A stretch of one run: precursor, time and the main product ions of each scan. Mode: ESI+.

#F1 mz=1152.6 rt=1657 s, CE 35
430.2 : 9
525.6 : 5
612.4 : 7
624.5 : 10
634.3 : 6
652.4 : 40
687.5 : 8
695.4 : 6
705.4 : 16
723.3 : 100
853.2 : 5
954.4 : 7
1005.9 : 15
1006.6 : 36
1024.4 : 15
1133.8 : 14
1134.6 : 52
1135.6 : 16

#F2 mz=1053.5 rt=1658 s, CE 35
430.3 : 10
483.4 : 7
501.3 : 7
553.3 : 31
588.3 : 6
596.2 : 10
606.4 : 28
624.4 : 100
778.6 : 6
853.4 : 13
907.4 : 42
925.4 : 14
938.8 : 7
1016.7 : 7
1017.5 : 9
1034.7 : 39
1035.5 : 75
1036.5 : 19

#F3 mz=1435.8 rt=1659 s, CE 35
718.5 : 6
853.5 : 7
889.4 : 10
917.5 : 7
935.4 : 36
944.7 : 7
988.4 : 30
1006.5 : 100
1240.7 : 16
1241.7 : 8
1289.6 : 42
1307.6 : 23
1337.8 : 10
1399.4 : 12
1400.0 : 6
1416.9 : 11
1417.7 : 56
1418.7 : 9

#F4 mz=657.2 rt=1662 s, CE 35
204.1 : 32
274.1 : 17
292.0 : 10
366.2 : 97
542.6 : 11
562.9 : 7
611.0 : 12
612.2 : 7
613.2 : 11
620.8 : 15
625.4 : 8
627.0 : 11
635.5 : 6
636.9 : 7
638.2 : 25
639.2 : 100
647.3 : 12
648.1 : 10

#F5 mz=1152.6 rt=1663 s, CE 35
612.4 : 6
624.3 : 8
629.4 : 7
652.3 : 28
687.4 : 9
695.5 : 8
705.4 : 17
706.6 : 7
723.3 : 100
954.4 : 12
1006.5 : 39
1024.0 : 10
1024.7 : 13
1108.3 : 9
1116.4 : 21
1133.7 : 6
1134.4 : 50
1135.6 : 9

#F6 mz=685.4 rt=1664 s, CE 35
366.1 : 4
497.4 : 2
522.3 : 2
539.4 : 18
540.4 : 4
548.8 : 3
556.3 : 2
557.4 : 100
570.8 : 4
640.8 : 2
641.6 : 4
649.0 : 4
650.2 : 2
666.0 : 5
666.8 : 13
667.5 : 17
668.5 : 18
676.0 : 5

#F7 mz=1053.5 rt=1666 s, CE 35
430.4 : 15
501.3 : 14
553.4 : 31
588.3 : 11
606.3 : 29
624.3 : 100
853.6 : 18
907.4 : 55
925.5 : 11
938.5 : 15
989.6 : 15
993.3 : 11
1021.1 : 11
1022.4 : 17
1025.9 : 22
1034.7 : 71
1035.6 : 96
1036.6 : 20

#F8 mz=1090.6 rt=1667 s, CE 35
689.5 : 3
744.1 : 4
761.6 : 49
961.7 : 18
970.7 : 3
976.0 : 2
1024.2 : 2
1028.5 : 2
1029.9 : 3
1030.7 : 2
1052.3 : 2
1054.7 : 2
1066.1 : 2
1069.4 : 2
1070.3 : 4
1071.8 : 17
1072.5 : 100
1073.6 : 5

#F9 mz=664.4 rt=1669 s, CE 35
286.2 : 8
385.3 : 13
549.9 : 18
550.6 : 8
569.9 : 12
570.9 : 11
606.7 : 8
618.0 : 9
620.3 : 13
625.4 : 7
627.9 : 19
634.9 : 7
644.0 : 9
645.0 : 11
646.0 : 100
646.9 : 25
647.5 : 27
654.8 : 15

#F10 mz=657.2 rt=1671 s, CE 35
204.1 : 25
274.1 : 12
291.9 : 9
366.2 : 100
543.0 : 9
609.2 : 6
610.7 : 8
612.9 : 9
620.8 : 13
625.1 : 7
626.3 : 5
627.2 : 11
636.8 : 7
638.7 : 66
639.4 : 41
640.2 : 12
647.1 : 7
647.8 : 7

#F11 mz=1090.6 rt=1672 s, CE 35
744.8 : 3
761.0 : 9
761.6 : 47
961.5 : 20
975.3 : 4
1040.6 : 4
1046.1 : 4
1046.9 : 3
1048.5 : 4
1053.6 : 2
1054.6 : 4
1059.1 : 5
1060.6 : 3
1062.8 : 4
1071.3 : 8
1072.0 : 21
1072.6 : 100
1073.8 : 3

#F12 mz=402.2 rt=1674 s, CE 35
175.0 : 57
215.2 : 8
227.9 : 10
233.1 : 15
270.2 : 12
286.2 : 8
308.9 : 9
357.6 : 11
360.9 : 10
366.3 : 9
367.2 : 35
368.2 : 12
374.1 : 9
383.2 : 88
384.1 : 100
385.1 : 56
386.1 : 30
387.1 : 45

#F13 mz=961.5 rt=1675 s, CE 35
744.3 : 8
761.6 : 100
846.7 : 5
902.9 : 3
914.8 : 3
917.4 : 4
920.0 : 5
922.2 : 3
923.0 : 4
923.7 : 4
924.8 : 7
929.4 : 4
931.0 : 3
940.5 : 5
941.6 : 5
942.7 : 33
943.6 : 38
944.6 : 11

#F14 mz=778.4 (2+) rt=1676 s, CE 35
515.3 : 7
649.6 : 5
663.9 : 5
714.1 : 5
739.7 : 5
741.9 : 8
747.7 : 5
755.8 : 4
759.1 : 5
759.8 : 17
760.7 : 45
761.6 : 20
762.5 : 6
768.9 : 42
769.7 : 100
770.6 : 6
961.6 : 5
1363.8 : 3

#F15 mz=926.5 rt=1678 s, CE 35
698.4 : 100
790.4 : 4
811.9 : 6
853.3 : 3
879.9 : 5
881.7 : 4
886.2 : 3
889.6 : 10
894.8 : 3
895.8 : 8
899.0 : 4
903.9 : 7
905.1 : 3
907.1 : 8
908.0 : 32
908.7 : 17
909.6 : 13
910.9 : 4

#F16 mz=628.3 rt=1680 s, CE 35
285.2 : 5
328.3 : 15
368.3 : 5
382.4 : 6
383.2 : 13
385.2 : 25
400.3 : 100
496.3 : 5
498.3 : 6
513.3 : 21
530.4 : 11
549.3 : 9
556.4 : 70
593.3 : 6
594.3 : 9
609.4 : 8
610.3 : 16
611.3 : 32

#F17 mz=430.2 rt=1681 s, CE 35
129.1 : 8
147.1 : 3
155.0 : 19
222.0 : 5
240.1 : 26
256.1 : 7
258.2 : 26
276.1 : 14
284.1 : 100
301.3 : 3
302.2 : 35
315.2 : 4
333.2 : 28
343.2 : 9
394.2 : 13
411.6 : 16
412.3 : 81
413.2 : 5

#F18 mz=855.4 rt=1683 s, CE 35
383.3 : 4
400.2 : 30
595.4 : 4
611.5 : 5
612.4 : 12
708.4 : 4
723.5 : 5
727.4 : 5
740.5 : 12
757.5 : 9
766.5 : 7
783.5 : 43
820.7 : 6
821.5 : 10
827.5 : 9
836.5 : 12
837.6 : 26
838.5 : 100

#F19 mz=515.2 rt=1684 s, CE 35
255.2 : 8
272.1 : 10
285.2 : 2
288.1 : 2
302.4 : 2
328.2 : 10
382.2 : 5
383.2 : 7
386.3 : 3
400.2 : 100
417.3 : 5
443.2 : 31
454.3 : 2
480.2 : 3
481.3 : 6
496.3 : 3
497.2 : 13
498.2 : 20

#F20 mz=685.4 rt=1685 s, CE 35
497.2 : 3
539.4 : 15
540.5 : 3
557.3 : 100
666.8 : 2
667.5 : 11
668.5 : 12

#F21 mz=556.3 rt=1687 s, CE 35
268.1 : 5
285.2 : 15
302.3 : 20
328.2 : 44
342.2 : 5
383.2 : 3
385.2 : 47
394.2 : 4
411.2 : 13
477.3 : 3
485.3 : 13
495.8 : 3
496.4 : 9
513.2 : 100
522.3 : 5
537.3 : 8
538.2 : 21
539.3 : 10

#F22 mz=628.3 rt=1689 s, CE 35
302.2 : 5
328.2 : 16
366.2 : 5
382.2 : 6
383.2 : 15
385.2 : 26
400.2 : 100
496.2 : 5
498.3 : 6
513.3 : 22
530.4 : 13
549.3 : 10
556.3 : 75
593.4 : 5
594.4 : 10
609.4 : 5
610.5 : 16
611.3 : 29

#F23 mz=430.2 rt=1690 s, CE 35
129.0 : 6
155.0 : 17
222.2 : 6
240.2 : 21
256.1 : 7
258.1 : 25
276.2 : 11
284.1 : 100
297.1 : 3
302.1 : 37
315.1 : 4
333.2 : 27
343.2 : 7
393.7 : 3
394.3 : 9
411.5 : 11
412.3 : 76
413.1 : 3

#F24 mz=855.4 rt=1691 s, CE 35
400.2 : 28
612.4 : 13
708.3 : 5
723.5 : 3
727.4 : 4
740.6 : 10
757.4 : 9
766.5 : 5
783.6 : 38
810.6 : 3
820.5 : 5
821.4 : 10
827.5 : 9
833.0 : 4
836.6 : 14
837.6 : 19
838.5 : 100
839.6 : 4

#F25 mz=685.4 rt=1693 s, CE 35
497.3 : 2
522.4 : 3
539.3 : 16
540.4 : 4
557.4 : 100
641.4 : 3
650.4 : 2
666.8 : 5
667.6 : 13
668.6 : 11

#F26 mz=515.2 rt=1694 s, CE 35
255.1 : 8
272.1 : 9
288.3 : 4
328.3 : 10
366.2 : 3
382.2 : 5
383.2 : 8
386.2 : 3
400.2 : 100
417.3 : 4
443.2 : 31
480.3 : 5
481.2 : 5
483.0 : 3
496.5 : 11
497.3 : 14
498.3 : 22
506.0 : 3

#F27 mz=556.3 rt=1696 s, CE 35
268.1 : 5
285.1 : 13
302.3 : 18
328.2 : 46
368.3 : 4
385.3 : 41
411.3 : 9
477.3 : 4
485.4 : 16
496.3 : 11
511.2 : 4
513.2 : 100
520.1 : 4
522.3 : 5
537.2 : 11
538.1 : 33
539.2 : 17
546.9 : 5

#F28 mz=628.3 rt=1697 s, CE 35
285.2 : 5
302.3 : 5
328.3 : 16
366.2 : 5
382.3 : 8
383.2 : 15
385.2 : 27
400.2 : 100
512.7 : 5
513.4 : 18
530.3 : 15
549.4 : 9
556.4 : 77
593.3 : 6
594.2 : 8
609.5 : 11
610.3 : 15
611.4 : 31

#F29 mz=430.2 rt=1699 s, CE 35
129.1 : 7
155.1 : 19
222.1 : 5
240.1 : 21
256.1 : 8
258.1 : 26
276.2 : 13
284.2 : 100
297.2 : 3
301.3 : 6
302.1 : 31
315.2 : 4
333.1 : 28
343.2 : 9
394.2 : 12
411.6 : 23
412.3 : 91
413.1 : 8

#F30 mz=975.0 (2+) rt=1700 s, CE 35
603.4 : 54
700.3 : 13
718.5 : 17
771.2 : 31
797.0 : 34
828.6 : 17
829.4 : 19
846.4 : 38
861.6 : 11
901.9 : 17
942.3 : 12
956.3 : 30
957.0 : 77
957.8 : 97
1160.6 : 100
1275.7 : 14
1328.5 : 17
1329.6 : 41

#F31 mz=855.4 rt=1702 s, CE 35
400.2 : 28
611.4 : 4
612.5 : 13
708.4 : 5
723.4 : 4
740.6 : 14
757.5 : 7
766.5 : 10
783.5 : 45
819.4 : 5
820.4 : 6
821.5 : 13
825.3 : 5
827.6 : 9
833.7 : 5
836.5 : 18
837.6 : 26
838.5 : 100

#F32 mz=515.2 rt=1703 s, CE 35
255.1 : 9
272.1 : 10
288.3 : 5
302.1 : 3
328.3 : 8
366.2 : 3
382.2 : 4
383.3 : 7
400.2 : 100
417.4 : 4
443.3 : 33
480.4 : 4
481.2 : 4
483.0 : 3
496.2 : 9
497.1 : 27
498.2 : 24
505.8 : 4

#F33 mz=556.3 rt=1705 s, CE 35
268.0 : 5
285.3 : 15
302.2 : 19
328.2 : 40
385.3 : 44
411.4 : 9
485.3 : 16
495.5 : 6
496.3 : 8
513.3 : 100
519.6 : 5
522.3 : 6
536.2 : 5
537.2 : 6
537.8 : 26
538.5 : 25
539.4 : 13
547.0 : 5

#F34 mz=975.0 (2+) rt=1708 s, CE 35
603.3 : 50
700.4 : 13
718.4 : 16
771.4 : 27
772.3 : 12
797.0 : 34
828.4 : 24
829.4 : 25
846.5 : 45
861.3 : 14
892.9 : 12
939.5 : 11
956.8 : 100
957.9 : 96
1160.6 : 66
1275.7 : 15
1328.6 : 18
1329.5 : 33

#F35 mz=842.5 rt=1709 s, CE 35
436.1 : 22
472.3 : 9
535.2 : 10
553.3 : 11
727.6 : 12
798.4 : 48
806.0 : 21
806.9 : 12
812.1 : 25
812.8 : 14
820.9 : 11
822.0 : 15
823.1 : 16
823.9 : 59
824.6 : 100
825.4 : 19
827.3 : 17
832.1 : 9

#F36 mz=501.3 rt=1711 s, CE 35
258.2 : 11
276.1 : 10
333.2 : 9
355.2 : 26
373.2 : 8
406.9 : 7
414.2 : 6
430.3 : 5
452.4 : 3
458.2 : 3
465.2 : 8
466.2 : 16
471.4 : 5
473.3 : 3
482.5 : 20
483.3 : 100
484.1 : 8
492.0 : 3

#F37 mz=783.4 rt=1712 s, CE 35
333.2 : 34
432.2 : 19
480.2 : 28
591.3 : 16
600.2 : 20
601.3 : 17
608.4 : 30
612.3 : 46
618.4 : 35
636.3 : 40
637.3 : 15
712.5 : 28
723.5 : 25
740.4 : 100
747.3 : 17
764.7 : 75
765.5 : 39
766.4 : 71

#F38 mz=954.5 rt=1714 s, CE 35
430.2 : 44
483.3 : 15
501.4 : 31
507.3 : 13
525.2 : 71
612.3 : 16
766.4 : 21
808.5 : 50
838.5 : 23
839.9 : 16
856.5 : 24
857.5 : 11
909.6 : 11
917.8 : 20
934.7 : 12
935.8 : 88
936.6 : 100
937.5 : 23

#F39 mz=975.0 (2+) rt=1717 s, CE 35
603.3 : 42
700.3 : 12
718.5 : 13
771.2 : 28
796.9 : 29
828.4 : 20
829.4 : 16
846.5 : 37
893.1 : 8
942.0 : 11
956.4 : 49
957.3 : 100
958.1 : 38
1160.6 : 70
1275.6 : 13
1328.7 : 20
1329.6 : 24
1346.5 : 12

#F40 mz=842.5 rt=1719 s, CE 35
436.1 : 24
454.1 : 13
535.2 : 15
727.8 : 21
798.6 : 41
805.9 : 15
806.9 : 16
807.8 : 10
809.7 : 10
810.9 : 24
812.5 : 24
820.1 : 13
821.1 : 13
822.0 : 20
823.1 : 21
824.1 : 100
824.8 : 67
825.8 : 17

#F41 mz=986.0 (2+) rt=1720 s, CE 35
603.3 : 9
625.4 : 6
794.3 : 24
808.1 : 13
811.3 : 9
903.7 : 7
904.5 : 16
913.2 : 28
914.0 : 11
959.5 : 6
967.8 : 36
968.5 : 100
969.2 : 51
1160.8 : 24
1161.7 : 7
1351.4 : 11
1352.5 : 7
1368.5 : 5

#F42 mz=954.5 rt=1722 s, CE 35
430.3 : 29
501.3 : 16
507.3 : 13
525.2 : 42
612.4 : 8
629.5 : 7
766.5 : 20
808.4 : 30
825.9 : 8
838.5 : 19
839.5 : 17
856.4 : 19
857.4 : 9
910.2 : 13
918.1 : 13
934.4 : 8
936.4 : 100
937.5 : 16

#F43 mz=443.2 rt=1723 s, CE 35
222.0 : 6
225.1 : 6
242.1 : 8
255.0 : 9
272.1 : 22
285.2 : 11
302.2 : 9
314.2 : 6
328.2 : 55
372.2 : 6
383.3 : 10
397.1 : 15
399.2 : 10
400.2 : 67
407.2 : 20
424.2 : 48
425.1 : 100
426.2 : 29

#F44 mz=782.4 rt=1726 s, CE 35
333.2 : 48
432.3 : 23
480.4 : 30
489.3 : 17
591.3 : 25
600.2 : 35
608.3 : 37
618.4 : 52
636.3 : 57
667.9 : 24
724.1 : 25
745.6 : 23
752.2 : 27
762.0 : 17
763.1 : 21
763.9 : 100
764.6 : 74
772.7 : 24

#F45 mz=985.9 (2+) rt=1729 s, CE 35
603.4 : 15
793.3 : 6
794.3 : 25
808.0 : 19
811.3 : 10
872.6 : 7
903.9 : 14
904.7 : 14
913.5 : 63
953.8 : 11
959.7 : 14
967.9 : 64
968.6 : 100
969.2 : 85
1160.6 : 26
1161.6 : 13
1351.6 : 17
1352.6 : 10

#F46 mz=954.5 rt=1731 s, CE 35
430.4 : 15
501.3 : 21
507.2 : 14
525.4 : 40
766.4 : 20
808.6 : 24
838.7 : 16
839.7 : 14
856.5 : 13
889.5 : 9
890.6 : 7
909.4 : 7
910.5 : 12
917.8 : 8
934.8 : 8
935.7 : 39
936.6 : 100
937.5 : 15

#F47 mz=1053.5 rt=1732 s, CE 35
553.0 : 12
606.3 : 13
624.2 : 44
853.4 : 9
907.5 : 24
925.6 : 12
939.3 : 7
1007.9 : 7
1009.4 : 7
1016.9 : 8
1017.7 : 12
1020.4 : 8
1026.3 : 13
1029.5 : 8
1034.3 : 17
1034.9 : 56
1035.6 : 100
1036.7 : 9

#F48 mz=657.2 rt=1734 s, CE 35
204.0 : 47
274.1 : 15
292.0 : 17
365.6 : 13
366.2 : 100
396.0 : 4
510.5 : 4
527.1 : 8
542.2 : 5
562.7 : 8
563.7 : 4
612.7 : 6
621.0 : 9
626.9 : 4
638.4 : 29
639.2 : 49
640.2 : 8
647.9 : 6

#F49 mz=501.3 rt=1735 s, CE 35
258.1 : 6
276.0 : 7
333.2 : 8
338.2 : 4
355.2 : 16
373.1 : 6
407.0 : 4
430.2 : 5
457.0 : 4
465.2 : 6
466.2 : 17
471.3 : 7
472.6 : 3
482.4 : 12
483.2 : 100
484.1 : 9
491.6 : 3
492.5 : 3

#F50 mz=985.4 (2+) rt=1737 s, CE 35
603.4 : 8
794.1 : 9
810.3 : 8
811.4 : 10
904.7 : 11
913.2 : 17
914.1 : 13
922.2 : 17
945.5 : 32
954.2 : 100
955.2 : 12
959.6 : 9
960.3 : 9
968.3 : 62
969.1 : 82
1160.6 : 12
1161.7 : 14
1368.5 : 8

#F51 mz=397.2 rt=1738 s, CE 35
164.1 : 15
182.1 : 14
183.1 : 22
187.1 : 100
192.1 : 5
197.2 : 9
210.2 : 20
211.0 : 38
293.2 : 4
303.0 : 4
351.1 : 8
352.5 : 5
353.3 : 8
354.2 : 4
361.1 : 15
378.1 : 12
379.1 : 92
380.3 : 8

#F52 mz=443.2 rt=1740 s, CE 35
272.3 : 18
285.3 : 7
297.2 : 11
302.2 : 8
328.2 : 46
383.2 : 7
397.2 : 8
398.5 : 9
399.6 : 18
400.3 : 51
406.3 : 9
407.1 : 17
408.2 : 9
415.0 : 9
422.9 : 9
424.2 : 39
425.2 : 100
426.2 : 29

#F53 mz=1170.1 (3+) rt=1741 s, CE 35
966.3 : 12
987.0 : 9
1041.5 : 10
1054.4 : 9
1055.3 : 17
1109.7 : 9
1113.2 : 10
1121.2 : 11
1133.6 : 12
1134.6 : 18
1138.5 : 15
1142.5 : 26
1145.3 : 14
1147.4 : 9
1149.2 : 9
1151.1 : 91
1152.0 : 100
1152.8 : 23

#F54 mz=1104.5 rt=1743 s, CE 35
557.4 : 3
717.4 : 20
828.5 : 2
846.4 : 15
975.5 : 10
1042.6 : 3
1060.6 : 4
1068.5 : 3
1069.5 : 2
1086.6 : 100
1087.5 : 5

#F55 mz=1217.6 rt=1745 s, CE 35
540.2 : 10
557.4 : 15
673.4 : 5
699.5 : 8
700.4 : 10
717.4 : 77
828.4 : 9
846.5 : 55
957.5 : 15
975.5 : 100
1126.6 : 9
1173.6 : 47
1175.7 : 4
1181.5 : 10
1182.6 : 14
1199.1 : 11
1199.7 : 36
1200.6 : 30

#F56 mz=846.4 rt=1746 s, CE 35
523.1 : 4
540.4 : 9
557.5 : 9
636.3 : 3
654.3 : 3
673.4 : 3
699.4 : 6
700.4 : 6
717.4 : 79
755.4 : 5
784.5 : 5
801.9 : 3
802.6 : 8
810.5 : 4
811.5 : 4
827.8 : 24
828.5 : 100
829.4 : 34

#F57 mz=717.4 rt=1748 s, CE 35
329.1 : 8
412.2 : 4
430.1 : 5
460.3 : 14
525.2 : 8
543.3 : 4
591.3 : 4
608.4 : 21
609.4 : 15
626.4 : 9
655.5 : 5
657.3 : 4
673.4 : 14
681.5 : 5
682.5 : 7
699.4 : 100
700.4 : 82
707.6 : 4

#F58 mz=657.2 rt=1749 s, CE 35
204.0 : 34
274.1 : 12
292.0 : 13
366.1 : 100
499.3 : 11
527.1 : 11
562.9 : 11
565.5 : 26
566.5 : 8
596.3 : 8
610.9 : 15
613.1 : 19
618.9 : 9
620.8 : 13
638.5 : 56
639.3 : 85
640.2 : 16
648.2 : 11

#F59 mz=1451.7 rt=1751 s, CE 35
540.3 : 11
557.5 : 18
699.3 : 9
700.4 : 16
717.4 : 92
828.4 : 9
846.5 : 66
957.5 : 15
975.5 : 82
1104.5 : 11
1217.6 : 19
1360.7 : 15
1407.2 : 15
1407.8 : 97
1415.8 : 8
1416.7 : 17
1433.7 : 100
1434.8 : 54

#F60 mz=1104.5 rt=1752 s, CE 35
540.4 : 2
557.4 : 3
700.5 : 2
717.4 : 22
828.5 : 3
846.5 : 18
975.5 : 13
1042.5 : 3
1060.6 : 5
1068.5 : 4
1069.5 : 3
1086.0 : 10
1086.6 : 100
1087.5 : 6

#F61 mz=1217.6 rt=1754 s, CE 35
540.2 : 12
557.5 : 12
699.4 : 7
700.5 : 8
717.4 : 79
828.5 : 11
846.5 : 55
931.4 : 5
957.5 : 12
975.5 : 100
1126.6 : 9
1173.5 : 42
1175.5 : 5
1181.6 : 10
1182.6 : 12
1199.1 : 14
1199.7 : 40
1200.6 : 26

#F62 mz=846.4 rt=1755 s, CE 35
497.3 : 3
523.2 : 3
540.4 : 7
557.4 : 7
603.4 : 3
636.1 : 3
699.4 : 5
700.4 : 6
717.5 : 67
755.4 : 6
784.5 : 4
802.5 : 10
809.9 : 2
810.7 : 4
811.6 : 3
827.7 : 19
828.5 : 100
829.5 : 37

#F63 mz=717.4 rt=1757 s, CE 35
329.3 : 6
412.2 : 7
430.2 : 7
460.3 : 17
525.3 : 9
543.3 : 7
608.4 : 22
609.5 : 18
626.4 : 12
655.4 : 6
657.4 : 4
673.6 : 24
681.5 : 8
682.5 : 9
698.7 : 22
699.4 : 96
700.4 : 100
707.4 : 6

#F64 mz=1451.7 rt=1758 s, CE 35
557.5 : 26
699.7 : 14
700.4 : 12
717.5 : 91
828.6 : 10
846.5 : 82
931.5 : 12
957.5 : 17
975.5 : 100
1086.5 : 12
1217.6 : 25
1360.6 : 26
1407.8 : 99
1416.1 : 12
1416.8 : 19
1433.1 : 22
1433.8 : 93
1434.8 : 55

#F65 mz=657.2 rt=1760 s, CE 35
204.1 : 52
274.2 : 18
292.1 : 20
366.0 : 100
510.4 : 10
542.9 : 25
562.9 : 18
565.3 : 14
594.6 : 10
611.1 : 8
613.0 : 11
620.9 : 24
628.5 : 10
636.8 : 11
638.6 : 95
639.4 : 69
640.3 : 11
647.4 : 22

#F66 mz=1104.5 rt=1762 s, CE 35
557.4 : 3
700.5 : 2
717.4 : 18
828.5 : 2
846.5 : 15
975.6 : 11
1042.7 : 2
1060.5 : 5
1068.4 : 3
1069.5 : 2
1086.5 : 100
1087.6 : 4

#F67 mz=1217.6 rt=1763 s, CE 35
540.3 : 9
557.4 : 12
699.6 : 10
700.5 : 10
717.4 : 85
828.4 : 9
829.4 : 6
846.4 : 58
957.5 : 13
975.5 : 100
1025.5 : 5
1126.6 : 7
1173.7 : 50
1181.5 : 10
1182.6 : 13
1198.8 : 7
1199.6 : 45
1200.7 : 30

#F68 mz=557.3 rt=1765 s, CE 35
175.0 : 21
252.1 : 10
270.1 : 20
328.1 : 12
355.2 : 10
365.1 : 20
383.3 : 15
385.1 : 11
495.3 : 13
497.4 : 17
513.3 : 65
514.4 : 10
521.4 : 10
522.3 : 16
523.3 : 12
538.8 : 33
539.5 : 100
540.4 : 86

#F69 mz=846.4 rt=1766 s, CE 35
523.1 : 4
540.2 : 7
557.5 : 9
603.5 : 4
699.4 : 6
700.5 : 7
717.5 : 69
755.2 : 3
784.5 : 5
802.4 : 10
809.8 : 4
810.6 : 4
811.5 : 3
815.9 : 4
824.4 : 3
827.8 : 15
828.5 : 100
829.4 : 43

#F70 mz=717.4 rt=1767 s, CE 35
329.1 : 6
412.2 : 4
430.1 : 5
460.3 : 14
525.4 : 8
543.3 : 4
591.5 : 4
608.5 : 16
609.4 : 17
626.3 : 9
655.5 : 6
673.3 : 19
681.4 : 8
682.4 : 7
698.4 : 7
699.4 : 100
700.4 : 82
707.9 : 5

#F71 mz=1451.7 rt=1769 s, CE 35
557.5 : 18
700.5 : 25
717.4 : 84
846.6 : 53
975.5 : 77
1146.3 : 9
1217.8 : 16
1277.5 : 9
1345.2 : 10
1360.7 : 10
1391.0 : 9
1407.7 : 98
1409.7 : 10
1414.7 : 9
1416.8 : 24
1422.1 : 9
1433.6 : 100
1434.7 : 50

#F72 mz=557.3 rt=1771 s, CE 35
175.1 : 21
252.2 : 12
270.0 : 21
328.2 : 11
337.1 : 10
355.3 : 12
365.0 : 20
383.3 : 16
385.2 : 11
479.4 : 10
495.2 : 11
497.3 : 14
513.4 : 55
514.4 : 12
522.4 : 16
538.4 : 11
539.3 : 96
540.4 : 100

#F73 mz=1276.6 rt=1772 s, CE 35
565.4 : 6
700.3 : 6
744.5 : 12
761.5 : 100
961.6 : 91
974.5 : 8
1130.6 : 6
1147.4 : 7
1160.6 : 20
1161.6 : 12
1239.4 : 6
1240.6 : 9
1241.6 : 12
1242.6 : 6
1248.3 : 6
1257.8 : 22
1258.7 : 41
1259.8 : 30

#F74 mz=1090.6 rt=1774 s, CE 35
744.6 : 2
761.5 : 46
961.7 : 19
1044.9 : 2
1049.5 : 2
1054.2 : 4
1062.7 : 3
1069.7 : 3
1071.4 : 16
1072.5 : 100
1073.7 : 4

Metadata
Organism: Homo sapiens
MS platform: Thermo LTQ XL
Fraction: gel slice 3
Treatment: exercise on treadmill
Method: gel loaded with 175ug_Peptide
Material: sweat
This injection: chromatography: Reversed phase; Easy-Spray PepMap 50µm x 150µm, 100Å, 2µm
Data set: The in-gel proteomic characterization of exercise-induced sweat - (part III)
Accession: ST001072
